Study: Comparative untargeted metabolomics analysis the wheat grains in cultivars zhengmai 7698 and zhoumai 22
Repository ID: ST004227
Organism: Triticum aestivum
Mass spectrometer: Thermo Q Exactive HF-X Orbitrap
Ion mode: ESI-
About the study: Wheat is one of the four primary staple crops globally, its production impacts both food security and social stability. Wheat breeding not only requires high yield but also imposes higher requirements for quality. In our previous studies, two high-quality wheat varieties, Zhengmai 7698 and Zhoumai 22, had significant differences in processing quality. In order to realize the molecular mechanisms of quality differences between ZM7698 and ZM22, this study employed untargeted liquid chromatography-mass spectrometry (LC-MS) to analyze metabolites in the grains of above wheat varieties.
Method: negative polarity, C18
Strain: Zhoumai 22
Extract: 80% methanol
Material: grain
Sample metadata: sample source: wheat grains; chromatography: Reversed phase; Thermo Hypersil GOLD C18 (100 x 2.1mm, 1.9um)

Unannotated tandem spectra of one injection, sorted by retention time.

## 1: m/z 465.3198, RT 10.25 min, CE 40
92.9223[55]
112.9845[74]
146.9238[78]
192.9305[78]
215.7885[507]
300.9917[143]
337.1859[97]
397.2418[116]
397.3322[999]

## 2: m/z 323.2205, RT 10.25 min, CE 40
78.9586[58]
159.1687[61]
178.9946[65]
186.9400[67]
214.2140[59]
219.0091[70]
254.9301[82]
255.2336[999]
262.9973[85]
279.2699[444]
300.9982[533]
302.9891[62]
323.2246[757]

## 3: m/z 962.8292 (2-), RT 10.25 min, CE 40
198.9001[157]
210.5628[145]
216.8117[999]
219.2385[156]
222.5961[148]
238.8117[158]
245.1966[157]
300.9827[325]
318.9356[151]
694.8682[163]
881.2119[174]
988.9946[166]

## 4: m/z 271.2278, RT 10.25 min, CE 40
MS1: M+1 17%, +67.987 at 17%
97.8930[51]
116.9962[48]
202.9936[56]
204.9910[114]
216.7589[57]
216.7930[167]
216.8369[56]
221.7411[134]
221.7628[75]
225.2212[308]
250.9963[92]
257.1716[59]
271.2283[999]

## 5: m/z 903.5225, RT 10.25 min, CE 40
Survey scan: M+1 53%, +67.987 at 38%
77.0964[103]
78.9582[205]
214.2729[999]
255.2359[221]
281.2525[203]
300.9991[430]
651.6672[130]
703.5992[118]
835.5468[201]

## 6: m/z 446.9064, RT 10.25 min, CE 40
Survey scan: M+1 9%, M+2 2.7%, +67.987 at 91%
118.9664[37]
146.9603[477]
174.9555[999]
242.9435[443]
301.0011[28]
310.9348[47]

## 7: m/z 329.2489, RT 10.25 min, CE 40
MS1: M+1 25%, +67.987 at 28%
59.0127[66]
90.9324[68]
146.9227[59]
161.8458[19]
192.9286[49]
214.0747[303]
231.2124[31]
240.9883[22]
268.9848[29]
285.2582[230]
288.9909[30]
301.0058[47]
308.9970[32]
329.2491[999]

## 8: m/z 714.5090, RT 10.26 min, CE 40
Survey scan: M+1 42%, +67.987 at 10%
55.9023[67]
78.9586[251]
152.9952[501]
255.2329[999]
279.2372[140]
301.0069[303]
316.9502[91]
428.1721[79]
449.1897[82]
714.5079[505]

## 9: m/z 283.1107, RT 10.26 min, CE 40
92.0294[7]
124.9466[7]
216.9908[11]
222.9819[7]
239.0585[8]
242.9894[16]
248.1736[7]
262.9956[11]
267.0797[104]
268.0907[22]
283.1108[999]

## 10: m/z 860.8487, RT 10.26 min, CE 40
78.9579[999]
96.9693[238]
152.9964[293]
223.0041[204]
241.0114[465]
279.2335[536]
280.2369[394]
281.2486[508]
282.2514[377]
300.9742[303]
301.0165[168]
319.3943[93]

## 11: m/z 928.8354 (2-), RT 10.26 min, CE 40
132.7402[119]
182.6636[104]
203.1485[108]
281.2509[113]
300.9819[999]
301.0235[138]
710.9957[337]
856.2050[119]
860.5307[647]
1156.1616[130]
1486.0809[119]

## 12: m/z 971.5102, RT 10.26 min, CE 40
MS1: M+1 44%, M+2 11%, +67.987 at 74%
216.2027[999]
268.9782[117]
300.9866[447]
354.4283[125]
460.9114[121]
835.5354[168]

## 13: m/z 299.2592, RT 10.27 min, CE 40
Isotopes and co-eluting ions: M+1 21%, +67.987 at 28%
79.9566[22]
94.9245[24]
150.9900[11]
166.9933[12]
190.9935[14]
238.9963[27]
251.2417[32]
253.2537[480]
278.9920[42]
282.9985[23]
299.2593[999]

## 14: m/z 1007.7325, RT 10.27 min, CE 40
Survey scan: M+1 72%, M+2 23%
100.9602[117]
255.2359[268]
279.2330[999]
300.9800[716]
319.3212[107]
710.1306[236]
1007.7321[814]

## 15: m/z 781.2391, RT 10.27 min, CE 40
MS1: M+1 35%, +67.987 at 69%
78.9582[278]
97.0234[216]
151.0497[239]
300.9664[511]
301.0080[999]
415.1817[245]
509.2927[270]
625.4072[238]
710.6404[393]

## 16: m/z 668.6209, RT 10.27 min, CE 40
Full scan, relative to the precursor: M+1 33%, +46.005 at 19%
142.9221[108]
142.9352[116]
191.9138[109]
300.9778[267]
301.0146[184]
323.3358[319]
446.7204[107]
448.5080[117]
668.6230[999]

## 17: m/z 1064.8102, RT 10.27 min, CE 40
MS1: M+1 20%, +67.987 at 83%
219.1251[441]
221.7504[831]
300.9652[661]
301.0167[999]
301.0856[377]
527.5411[398]
561.4200[406]
685.7925[393]
885.3850[390]

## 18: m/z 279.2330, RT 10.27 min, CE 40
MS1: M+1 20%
238.9960[6]
279.2331[999]

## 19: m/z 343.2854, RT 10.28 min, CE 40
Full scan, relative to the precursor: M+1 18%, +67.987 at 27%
72.9920[206]
75.0082[68]
111.8731[15]
176.8965[20]
206.9003[68]
267.2764[20]
274.8905[32]
300.9855[146]
302.9891[28]
322.9942[27]
343.2854[999]

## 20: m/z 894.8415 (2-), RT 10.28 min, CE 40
161.2706[146]
237.2601[129]
301.0011[999]
710.2217[413]
741.2303[150]
1542.6969[165]

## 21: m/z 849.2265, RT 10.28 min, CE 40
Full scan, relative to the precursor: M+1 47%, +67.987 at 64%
158.9595[142]
213.7524[999]
300.9730[432]
301.0143[271]
659.6585[175]

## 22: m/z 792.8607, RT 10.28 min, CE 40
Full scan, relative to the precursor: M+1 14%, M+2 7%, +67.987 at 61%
94.8674[446]
112.9856[740]
300.9736[999]
451.9811[481]
564.3865[519]

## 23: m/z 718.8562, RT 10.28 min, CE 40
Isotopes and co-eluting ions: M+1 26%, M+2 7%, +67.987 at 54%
76.0979[269]
99.1290[277]
255.2398[297]
272.2632[304]
300.9800[999]
417.9534[325]
581.5167[359]

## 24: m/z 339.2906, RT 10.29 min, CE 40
81.9676[71]
128.9967[110]
183.0119[458]
221.7514[161]
255.2330[740]
271.2318[209]
298.9983[109]
300.9829[142]
337.7209[93]
339.2953[999]

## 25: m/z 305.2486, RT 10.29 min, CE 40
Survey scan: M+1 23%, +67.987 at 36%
59.0129[9]
64.0952[6]
115.0019[8]
118.9665[17]
146.9598[65]
154.9933[8]
174.9555[71]
178.9933[13]
197.0039[10]
214.7733[89]
216.9911[12]
244.9855[13]
264.9935[20]
285.0006[9]
300.9905[24]
305.2485[999]

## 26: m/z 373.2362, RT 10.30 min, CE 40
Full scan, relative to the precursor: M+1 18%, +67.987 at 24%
99.9256[32]
140.0157[31]
146.9620[37]
156.0789[28]
208.9779[28]
215.1798[172]
215.2065[166]
225.0092[35]
236.9500[66]
248.9976[46]
264.7664[35]
300.9787[82]
301.0190[52]
305.2490[999]
352.9961[41]
357.0186[62]
359.0010[28]
373.2357[662]

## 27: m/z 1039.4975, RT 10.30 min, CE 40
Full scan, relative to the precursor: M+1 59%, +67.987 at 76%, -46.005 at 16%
135.8490[494]
300.9763[916]
356.2201[546]
576.2402[519]
826.7668[699]
835.5446[999]

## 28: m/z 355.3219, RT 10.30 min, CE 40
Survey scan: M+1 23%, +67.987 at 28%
99.9254[23]
111.8773[17]
116.9286[43]
190.9937[20]
218.9549[17]
218.9849[16]
231.0082[16]
244.8342[18]
300.9915[119]
314.9911[17]
355.3226[999]

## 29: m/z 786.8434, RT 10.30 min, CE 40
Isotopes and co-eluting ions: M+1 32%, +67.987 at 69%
102.0793[164]
224.1704[173]
231.8064[161]
300.9754[999]
301.0173[346]
332.9612[174]
505.7949[183]
709.4749[349]

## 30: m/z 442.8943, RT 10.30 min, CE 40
102.9557[999]
107.0498[112]
109.0583[54]
109.0659[200]
112.9847[315]
170.9458[145]
180.9740[53]
207.7986[58]
238.9317[486]
273.2264[45]
291.2727[58]
300.9915[324]
306.9210[66]
384.3102[114]
399.3282[505]

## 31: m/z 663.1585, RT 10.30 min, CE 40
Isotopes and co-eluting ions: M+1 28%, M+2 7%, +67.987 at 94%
110.9453[184]
112.9846[999]
175.1328[199]
300.9826[808]
301.0158[228]
323.2255[248]
371.3098[196]

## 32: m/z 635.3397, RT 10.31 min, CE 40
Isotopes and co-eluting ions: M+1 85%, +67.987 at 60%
94.0013[121]
112.9859[191]
300.9959[999]
456.4263[137]

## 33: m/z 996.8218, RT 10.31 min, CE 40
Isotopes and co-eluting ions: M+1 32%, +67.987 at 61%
212.2355[189]
300.9900[999]
327.7551[194]
407.8256[164]
514.3875[186]
672.8253[181]
813.4993[214]
875.0163[204]

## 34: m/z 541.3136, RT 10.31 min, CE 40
78.9582[174]
85.0292[252]
124.8724[149]
185.1190[248]
193.9778[144]
221.7560[366]
229.1123[186]
255.2369[583]
256.2417[461]
300.9956[306]
343.3052[156]
383.3335[202]
429.3428[301]
473.3262[999]
481.3210[570]
541.3207[600]

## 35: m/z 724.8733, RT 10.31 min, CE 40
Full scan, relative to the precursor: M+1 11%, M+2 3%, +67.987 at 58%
112.9854[638]
240.7361[647]
254.3055[458]
300.9852[999]
453.4667[551]
463.5027[459]

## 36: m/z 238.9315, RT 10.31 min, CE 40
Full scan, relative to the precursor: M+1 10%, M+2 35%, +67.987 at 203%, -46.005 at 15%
74.9902[53]
91.0210[72]
102.9556[633]
112.9853[39]
149.0098[32]
190.9940[29]
206.9989[20]
218.9885[31]
223.0280[999]

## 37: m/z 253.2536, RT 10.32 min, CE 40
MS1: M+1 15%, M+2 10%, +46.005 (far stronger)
84.9676[306]
116.9287[418]
116.9957[412]
185.0036[298]
204.9911[407]
232.9643[326]
232.9873[999]
233.0883[296]
251.2419[863]

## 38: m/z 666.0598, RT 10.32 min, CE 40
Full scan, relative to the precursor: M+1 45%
53.9331[174]
54.9948[174]
55.0705[154]
70.9436[203]
84.1205[164]
87.1085[161]
184.0423[215]
248.7623[191]
291.2564[200]
300.9685[785]
301.0121[999]
512.4147[190]

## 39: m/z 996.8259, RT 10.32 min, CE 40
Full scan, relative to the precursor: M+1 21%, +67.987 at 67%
109.8985[85]
135.9132[108]
182.8740[82]
213.8602[999]
213.8863[576]
300.9840[359]
536.1521[92]
541.1078[101]
600.8326[123]

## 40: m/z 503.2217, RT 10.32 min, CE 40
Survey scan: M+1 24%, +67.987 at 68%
89.0241[154]
114.1138[66]
152.9970[198]
214.9580[999]
253.2573[205]
299.2592[561]
300.9755[208]
301.0137[152]
367.2486[476]
371.3034[72]
493.8632[77]
